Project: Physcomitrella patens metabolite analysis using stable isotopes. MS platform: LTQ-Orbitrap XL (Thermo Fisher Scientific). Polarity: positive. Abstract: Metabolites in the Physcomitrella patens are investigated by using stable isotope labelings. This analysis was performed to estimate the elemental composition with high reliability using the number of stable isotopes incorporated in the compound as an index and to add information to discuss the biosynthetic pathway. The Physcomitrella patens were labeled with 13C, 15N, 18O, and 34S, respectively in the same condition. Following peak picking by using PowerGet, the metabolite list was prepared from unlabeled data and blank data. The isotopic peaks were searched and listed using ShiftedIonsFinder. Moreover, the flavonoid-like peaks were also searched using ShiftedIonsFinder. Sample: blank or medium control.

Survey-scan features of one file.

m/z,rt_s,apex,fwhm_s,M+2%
352.251,2066,1.5e4,12,-
492.318,2066,4.7e3,108,-
500.379,2066,3.8e3,27,-
446.311,2069,8.2e3,239,-
110.522,2069,5.7e3,57,-
472.290,2069,3.2e3,89,-
255.195,2074,5.3e3,27,-
300.253,2076,1.1e4,17,-
219.174,2076,4.7e3,17,-
310.016,2081,4.5e3,37,-
110.008,2081,3.7e3,84,-
223.059,2084,1.1e4,34,-
442.292,2084,7.6e3,143,-
300.079,2084,6.0e3,301,-
443.031,2084,3.6e3,42,-
472.436,2084,3.1e3,160,-
316.248,2086,1.5e4,37,-
475.297,2086,9.9e3,104,-
392.300,2086,3.2e3,49,-
214.253,2088,1.5e4,15,-
110.522,2088,6.9e3,49,-
271.190,2088,5.9e3,42,-
409.262,2088,3.9e3,96,-
552.338,2091,3.4e3,206,-
197.537,2093,5.3e3,61,-
325.201,2093,4.0e3,142,-
226.159,2096,3.4e3,333,-
317.196,2098,1.8e4,10,-
362.253,2098,8.5e3,69,-
280.129,2098,5.7e3,118,-
198.063,2098,4.7e3,81,-
518.296,2098,4.3e3,551,-
299.184,2098,4.1e3,29,-
578.508,2101,4.3e3,20,-
232.169,2101,4.2e3,42,-
578.492,2101,4.1e3,20,-
578.380,2101,3.8e3,17,-
317.089,2103,1.2e4,357,-
409.031,2103,1.0e4,436,-
414.010,2103,4.4e3,247,-
342.300,2103,4.2e3,150,-
445.330,2103,4.1e3,37,-
391.252,2103,3.9e3,160,-
578.575,2103,3.1e3,20,-
223.059,2106,7.8e3,49,-
444.295,2106,5.9e3,180,-
1022.003,2106,3.8e3,267,-
285.169,2106,3.5e3,34,-
363.061,2106,3.4e3,32,-
574.358,2106,3.2e3,62,-
330.227,2108,1.7e4,47,-
361.277,2108,4.9e3,374,-
187.959,2108,4.2e3,57,-
419.302,2108,3.3e3,88,-
448.327,2111,3.6e3,198,-
339.235,2111,3.6e3,242,-
198.067,2113,5.6e3,103,-
458.275,2113,4.7e3,159,-
223.072,2113,3.5e3,54,-
576.337,2113,3.2e3,34,-
510.185,2118,1.2e4,530,-
205.143,2118,7.1e3,15,-
331.230,2118,4.1e3,22,-
390.285,2123,1.0e4,218,-
492.320,2123,6.6e3,147,-
190.995,2123,6.2e3,71,-
286.201,2123,3.7e3,42,-
241.002,2123,3.6e3,67,-
576.374,2123,3.2e3,103,-
390.212,2123,3.1e3,30,-
328.915,2125,3.4e3,77,-
578.620,2128,4.9e3,34,-
295.227,2130,1.0e4,445,-
211.169,2130,6.5e3,20,-
435.168,2130,5.2e3,467,-
434.304,2130,4.8e3,22,-
481.163,2130,4.1e3,134,-
207.029,2130,3.9e3,81,-
188.637,2130,3.9e3,646,-
578.777,2130,3.8e3,20,-
188.634,2130,3.5e3,25,-
223.118,2130,3.4e3,94,-
373.240,2130,3.3e3,171,-
404.206,2133,1.3e4,12,-
578.790,2133,3.6e3,25,-
279.232,2133,3.4e3,134,-
229.179,2133,3.1e3,20,-
223.060,2135,1.1e4,25,-
195.084,2135,7.0e3,10,-
511.184,2135,3.6e3,17,-
318.300,2140,1.5e4,15,-
253.216,2140,3.5e3,199,-
281.051,2143,1.4e4,234,-
222.019,2143,3.9e3,213,-
444.294,2145,5.0e3,22,-
532.349,2148,3.7e3,209,-
195.083,2148,3.6e3,68,-
186.981,2150,4.0e3,204,-
548.379,2150,3.2e3,20,-
370.258,2155,3.7e3,208,-
